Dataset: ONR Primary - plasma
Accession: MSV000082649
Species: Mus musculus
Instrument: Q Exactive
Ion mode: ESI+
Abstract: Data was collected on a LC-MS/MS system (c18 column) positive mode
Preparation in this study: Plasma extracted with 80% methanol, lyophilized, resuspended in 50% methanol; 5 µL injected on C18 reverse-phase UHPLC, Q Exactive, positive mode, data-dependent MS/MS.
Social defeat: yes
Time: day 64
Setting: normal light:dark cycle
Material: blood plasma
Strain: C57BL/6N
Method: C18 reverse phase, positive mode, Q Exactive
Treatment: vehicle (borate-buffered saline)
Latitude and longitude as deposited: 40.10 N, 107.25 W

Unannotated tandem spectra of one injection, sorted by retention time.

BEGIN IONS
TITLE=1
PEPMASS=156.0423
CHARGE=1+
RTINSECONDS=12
156.042 100
131.974 42
115.964 20
114.966 6
113.964 77
108.958 7
102.948 8
90.948 24
74.938 5
74.097 18
73.938 5
72.937 52
57.906 3
END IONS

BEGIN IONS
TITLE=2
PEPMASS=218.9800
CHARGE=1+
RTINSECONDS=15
203.041 3
202.056 3
177.061 67
159.050 89
116.986 3
98.975 7
98.919 3
90.977 26
87.977 8
86.993 6
82.945 100
80.948 3
62.982 20
END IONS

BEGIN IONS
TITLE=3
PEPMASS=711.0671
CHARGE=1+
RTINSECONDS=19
477.775 7
375.018 48
373.714 7
359.046 8
353.035 49
337.061 100
204.024 31
203.076 31
175.045 7
132.003 8
63.049 5
END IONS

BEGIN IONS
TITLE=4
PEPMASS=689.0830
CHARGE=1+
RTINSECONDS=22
396.996 15
353.036 23
316.083 6
315.079 100
182.042 2
END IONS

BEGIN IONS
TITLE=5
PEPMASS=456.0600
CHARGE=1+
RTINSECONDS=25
349.055 3
337.060 3
332.051 4
331.044 100
305.066 15
287.055 43
287.026 4
269.044 12
261.075 3
243.065 19
225.054 18
199.074 4
178.057 2
END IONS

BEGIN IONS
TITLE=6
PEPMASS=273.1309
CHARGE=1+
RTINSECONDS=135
273.130 100
203.165 4
176.840 4
58.066 15
END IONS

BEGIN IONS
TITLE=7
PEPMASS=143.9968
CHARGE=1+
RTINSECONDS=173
134.012 2
122.019 74
121.966 41
120.981 9
120.024 24
103.955 3
102.970 18
97.008 12
84.960 100
62.929 8
60.987 2
END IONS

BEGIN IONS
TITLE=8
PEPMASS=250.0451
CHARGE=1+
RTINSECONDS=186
250.045 85
232.169 100
115.017 17
72.957 13
63.076 20
57.001 12
END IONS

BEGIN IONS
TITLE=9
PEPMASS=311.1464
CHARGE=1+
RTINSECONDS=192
311.147 100
130.119 5
88.074 5
END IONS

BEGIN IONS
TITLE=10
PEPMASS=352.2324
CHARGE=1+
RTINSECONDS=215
352.233 100
293.202 11
292.199 100
253.924 3
249.194 39
156.111 3
130.873 3
108.036 3
51.925 2
END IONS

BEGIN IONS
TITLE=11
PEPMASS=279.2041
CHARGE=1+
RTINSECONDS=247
279.204 100
206.225 4
117.105 4
80.948 21
END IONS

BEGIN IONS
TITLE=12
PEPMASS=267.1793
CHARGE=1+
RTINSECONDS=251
267.179 100
207.147 30
197.228 4
83.022 21
END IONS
